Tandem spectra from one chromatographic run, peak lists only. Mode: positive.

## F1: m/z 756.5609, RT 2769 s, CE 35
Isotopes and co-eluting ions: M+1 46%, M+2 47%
strong (>30%): 711.6561 606.7159 575.4948 500.2969 496.4029 478.4306
medium (5-30%): 738.3683 735.3458 734.3336 713.4341 712.7348 679.4792 658.5740 631.0042 628.1672 616.1708 615.2559 614.4018 572.9168 476.0177 422.1671 349.2978 319.1985
weak (<5%): 737.6581 727.7000 599.3760 590.4545 518.0461

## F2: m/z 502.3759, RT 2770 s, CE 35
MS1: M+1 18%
strong (>30%): 485.1690
weak (<5%): 359.2147

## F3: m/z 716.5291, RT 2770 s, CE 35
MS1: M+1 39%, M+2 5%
strong (>30%): 575.3953

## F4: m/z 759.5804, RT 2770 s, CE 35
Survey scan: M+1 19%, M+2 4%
strong (>30%): 609.8364 520.8682 503.4691 502.2424 497.2556 496.2776 479.4951 478.5212
medium (5-30%): 625.8812 549.5018

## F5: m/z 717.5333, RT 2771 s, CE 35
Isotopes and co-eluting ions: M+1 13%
strong (>30%): 576.5464 575.8976

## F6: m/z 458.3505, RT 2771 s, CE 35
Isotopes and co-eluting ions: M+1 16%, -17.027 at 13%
strong (>30%): 441.1461
weak (<5%): 315.1295

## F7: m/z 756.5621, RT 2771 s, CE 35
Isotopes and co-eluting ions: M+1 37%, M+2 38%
strong (>30%): 734.8897 711.5718 627.9611 575.4848 500.3242 496.4497
medium (5-30%): 741.1490 738.1965 729.3156 713.3411 709.4422 694.4069 667.5270 658.5838 615.7311 606.5681 595.1149 594.0896 573.6365 518.7429 502.5663 478.3848 455.3500 441.1866 419.1683 413.2901 345.8838 338.3924

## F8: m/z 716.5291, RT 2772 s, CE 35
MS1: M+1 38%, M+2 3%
strong (>30%): 575.4479

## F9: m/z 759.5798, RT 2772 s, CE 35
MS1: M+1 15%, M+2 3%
strong (>30%): 503.4595 502.4152 496.2586 478.2953
medium (5-30%): 741.3987 692.3242 611.8299 576.3622 530.5739 520.4830 498.3452 497.3238 444.4194 263.2643
weak (<5%): 597.4484

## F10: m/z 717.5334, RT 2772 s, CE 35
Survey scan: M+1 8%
strong (>30%): 576.4208
medium (5-30%): 575.5951

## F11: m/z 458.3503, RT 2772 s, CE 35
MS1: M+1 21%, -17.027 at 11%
strong (>30%): 441.1283
weak (<5%): 315.1162

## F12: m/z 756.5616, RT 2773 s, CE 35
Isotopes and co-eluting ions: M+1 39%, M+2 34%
strong (>30%): 734.8338 711.4028 606.9536 594.5872 575.3821 573.5522 518.4646 500.3771 496.4109 478.3647
medium (5-30%): 746.9530 738.4746 736.0850 733.8162 720.8669 713.3962 712.3759 656.2255 627.3231 615.4960 614.7141 577.4557 523.7402 502.4892 501.0443 494.5182 479.1697 319.2712

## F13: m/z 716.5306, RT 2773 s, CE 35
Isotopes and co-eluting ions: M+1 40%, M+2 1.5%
strong (>30%): 575.4283

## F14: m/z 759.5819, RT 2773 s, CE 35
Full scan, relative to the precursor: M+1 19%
strong (>30%): 502.4138 497.2346 496.3992 478.4976
medium (5-30%): 735.4965 731.7519 712.0731 652.4330 618.6758 609.2915 608.3515 599.2548 589.3616 576.8033 549.2311 527.9568 504.2513 503.3632 479.3084 419.4528

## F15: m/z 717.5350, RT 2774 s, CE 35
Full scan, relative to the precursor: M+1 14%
strong (>30%): 576.4401
medium (5-30%): 575.6160

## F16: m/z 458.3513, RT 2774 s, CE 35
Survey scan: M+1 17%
strong (>30%): 441.1333
weak (<5%): 315.1195

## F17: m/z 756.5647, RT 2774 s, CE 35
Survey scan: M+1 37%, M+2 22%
strong (>30%): 735.0396 713.5913 711.2693 615.4214 500.4095 496.5630 478.2719 439.8727
medium (5-30%): 737.6268 712.8237 681.2569 658.1529 639.6284 607.2111 606.4477 603.5340 594.8156 577.1900 573.2088 554.5909 514.0694 502.6095 495.9468 455.3358 432.2997 431.4114 419.3167 403.3057

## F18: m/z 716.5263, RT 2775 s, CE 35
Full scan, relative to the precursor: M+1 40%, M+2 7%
strong (>30%): 575.4468

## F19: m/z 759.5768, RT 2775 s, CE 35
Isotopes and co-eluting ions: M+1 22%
strong (>30%): 561.9670 554.0997 502.2361 496.1520 479.4647 478.7901
medium (5-30%): 741.0964 677.6097 647.7851 521.5969 503.4793 497.5063 481.4325 396.8042 319.3983 314.2336
weak (<5%): 641.7949 573.4221

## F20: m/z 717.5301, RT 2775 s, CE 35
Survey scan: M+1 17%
strong (>30%): 576.4266
medium (5-30%): 575.4400

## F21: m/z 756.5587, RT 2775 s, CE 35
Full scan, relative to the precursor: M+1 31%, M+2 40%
strong (>30%): 628.5176 500.1917 496.3680 478.3124
medium (5-30%): 734.9484 734.0944 713.5189 711.3418 658.2435 615.8539 606.7641 600.3396 576.2933 575.5821 518.3350 460.3052 435.4115 419.3115 417.4328 401.6616
weak (<5%): 738.5616 682.3110 638.1317 601.5309 599.6199 573.1362 494.1747 418.2058

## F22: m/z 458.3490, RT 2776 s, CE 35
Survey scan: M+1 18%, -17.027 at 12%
strong (>30%): 441.1184
weak (<5%): 315.1071

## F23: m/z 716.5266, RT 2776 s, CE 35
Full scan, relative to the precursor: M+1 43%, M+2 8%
strong (>30%): 575.4459

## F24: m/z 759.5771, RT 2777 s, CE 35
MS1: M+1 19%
strong (>30%): 734.4044 641.3276 599.5497 503.3231 502.2425 497.1411 496.0361 479.4559 478.5229 444.4673 430.1288
medium (5-30%): 742.7047 635.6883 601.2483 551.8162 470.5209 453.3213 443.3349 331.2142 217.1314

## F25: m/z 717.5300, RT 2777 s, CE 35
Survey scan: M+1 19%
strong (>30%): 576.4871
medium (5-30%): 575.4984

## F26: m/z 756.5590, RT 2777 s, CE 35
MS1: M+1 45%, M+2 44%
strong (>30%): 734.5977 711.3023 695.1877 615.7021 614.4655 606.8661 594.7580 575.4382 573.2759 533.3865 500.3922 496.3801 478.5283
medium (5-30%): 740.7527 738.4701 688.0831 658.3188 657.3068 638.5213 636.5214 605.5495 577.5953 544.1167 502.7987 472.9980 466.3434 455.4915 255.1756

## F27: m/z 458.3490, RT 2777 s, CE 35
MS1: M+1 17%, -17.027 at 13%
strong (>30%): 441.1317
weak (<5%): 315.1578

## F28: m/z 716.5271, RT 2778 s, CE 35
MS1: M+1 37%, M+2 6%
strong (>30%): 575.4263

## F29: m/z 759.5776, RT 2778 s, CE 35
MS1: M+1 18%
strong (>30%): 502.4313 497.3524 496.1689 479.2310 478.3411 463.2774
medium (5-30%): 739.6057 714.2429 661.5731 657.3598 619.5415 575.6408 574.3483 521.2087 520.3948 503.3978 455.0873 431.1569 240.2658
weak (<5%): 652.3798 599.4013 597.2601 456.2995 277.0841

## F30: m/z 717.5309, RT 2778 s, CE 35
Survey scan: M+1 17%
strong (>30%): 576.4793
medium (5-30%): 575.6639

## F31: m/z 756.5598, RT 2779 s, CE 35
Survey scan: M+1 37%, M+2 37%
strong (>30%): 711.3362 613.7220 606.7489 496.4253 480.3603 478.4441
medium (5-30%): 734.9681 715.6696 713.6730 712.3965 628.2043 615.4496 605.8606 592.3386 575.9583 575.2738 573.4971 544.5899 518.0254 500.4030 487.9499 463.3351 455.4741 454.8659 438.3081 421.8203 395.9904 369.0810

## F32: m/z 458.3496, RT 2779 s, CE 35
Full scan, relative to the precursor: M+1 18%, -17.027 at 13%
strong (>30%): 441.1208
weak (<5%): 315.1306

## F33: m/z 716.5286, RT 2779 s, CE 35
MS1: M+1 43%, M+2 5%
strong (>30%): 575.4387

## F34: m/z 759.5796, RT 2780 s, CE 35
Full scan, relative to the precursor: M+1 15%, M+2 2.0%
strong (>30%): 503.3797 502.4691 497.2200 496.3741 479.5258 478.5836
medium (5-30%): 741.4344 739.4017 737.9060 699.3231 661.6456 611.4288 609.0093 576.3307 575.4658 521.2322 520.3569 279.1344
weak (<5%): 727.1797 319.3554

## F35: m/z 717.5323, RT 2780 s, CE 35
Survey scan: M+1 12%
strong (>30%): 576.3465

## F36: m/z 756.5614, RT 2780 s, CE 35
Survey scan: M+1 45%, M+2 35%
strong (>30%): 711.5645 606.6447 500.4055 496.3625 478.5452
medium (5-30%): 739.6019 738.2595 734.9145 734.0245 721.2298 710.9302 637.2192 615.1989 595.0071 588.9743 576.3601 575.2902 518.9703 518.2324 454.9794 441.1213 419.3237 364.2363 335.1681 317.1852 273.0702
weak (<5%): 658.4221 600.8174

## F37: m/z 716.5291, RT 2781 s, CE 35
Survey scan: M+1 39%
strong (>30%): 575.4695

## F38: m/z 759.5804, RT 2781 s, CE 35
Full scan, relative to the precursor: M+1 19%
strong (>30%): 575.5782 553.5903 503.4277 502.4323 497.4399 496.4304 478.4946
medium (5-30%): 713.1797 661.7414 643.4207 641.5670 576.6029 534.3098 520.3693 479.3909 376.3533 319.3861 258.2479
weak (<5%): 283.9785

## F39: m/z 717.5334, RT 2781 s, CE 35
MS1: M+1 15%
strong (>30%): 576.5102
medium (5-30%): 575.6716

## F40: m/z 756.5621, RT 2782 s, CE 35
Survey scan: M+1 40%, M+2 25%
strong (>30%): 734.7365 726.0620 711.4459 710.4988 658.4223 644.3672 606.8133 595.0407 575.4857 502.4081 500.1973
medium (5-30%): 740.7902 738.5750 736.9287 713.3284 712.1889 639.1714 600.6376 571.3063 496.3940 458.3044 455.4443 441.1533 422.2162 379.0258

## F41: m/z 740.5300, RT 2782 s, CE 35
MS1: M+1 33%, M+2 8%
strong (>30%): 599.4414

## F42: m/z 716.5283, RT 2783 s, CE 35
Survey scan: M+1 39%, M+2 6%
strong (>30%): 575.4078

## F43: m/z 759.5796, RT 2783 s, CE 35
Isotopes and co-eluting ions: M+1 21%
strong (>30%): 619.4395 576.1746 502.3354 496.3740
medium (5-30%): 716.0506 713.3715 697.5116 688.5894 576.9032 520.4576 498.9812 497.3928 481.4005 479.2308 478.3901 464.8618 444.4532 407.2097 306.1724 251.0113
weak (<5%): 399.2135 395.1035

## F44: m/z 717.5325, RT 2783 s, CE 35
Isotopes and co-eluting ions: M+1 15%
strong (>30%): 576.4495
medium (5-30%): 575.6046

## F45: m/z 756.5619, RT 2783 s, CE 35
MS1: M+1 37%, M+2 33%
strong (>30%): 734.9417 606.5847 575.4438 500.3911 496.4112
medium (5-30%): 740.5766 739.8309 738.3331 736.3694 724.5106 713.6024 712.0871 710.9869 681.6673 617.2513 615.3178 614.5206 594.2321 576.4844 573.5682 532.6770 502.7288 479.5479 478.4838 475.9586 443.1756 440.1589 267.2898

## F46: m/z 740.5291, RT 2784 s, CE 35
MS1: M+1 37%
strong (>30%): 599.4622

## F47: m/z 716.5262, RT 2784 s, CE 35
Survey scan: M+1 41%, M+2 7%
strong (>30%): 575.4893

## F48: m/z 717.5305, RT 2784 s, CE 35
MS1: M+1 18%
strong (>30%): 576.5303
medium (5-30%): 575.6992

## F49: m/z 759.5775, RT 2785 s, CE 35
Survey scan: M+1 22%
strong (>30%): 503.4694 502.3610 496.1512 478.2726
medium (5-30%): 739.7284 731.4069 716.9160 630.4350 575.4675 519.3839 497.4285 479.0551 430.2307 323.1334
weak (<5%): 741.2505 723.7967 612.9759 608.7851 576.6348 520.5406 452.4385 444.1300 443.3417 420.2711 395.0601 251.9148

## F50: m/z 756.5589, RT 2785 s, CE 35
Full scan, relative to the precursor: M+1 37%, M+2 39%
strong (>30%): 734.8611 712.1878 711.2708 628.5423 606.9390 575.4222 573.3919 500.3594 499.5987 496.3795 478.5441
medium (5-30%): 739.3925 713.1371 700.3283 666.2509 656.4746 653.6815 614.8836 607.7214 594.3497 585.3588 577.3103 533.1738 518.2446 502.5916 498.3063 455.3906 420.2971

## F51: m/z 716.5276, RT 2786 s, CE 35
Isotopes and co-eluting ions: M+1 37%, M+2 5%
strong (>30%): 575.4163

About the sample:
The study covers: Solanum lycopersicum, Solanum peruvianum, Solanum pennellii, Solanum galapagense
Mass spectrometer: LTQ-FT (Thermo Fisher Scientific)
Run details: organism: Solanum lycopersicum; cultivar: Micro-Tom; tissue: fruit
Data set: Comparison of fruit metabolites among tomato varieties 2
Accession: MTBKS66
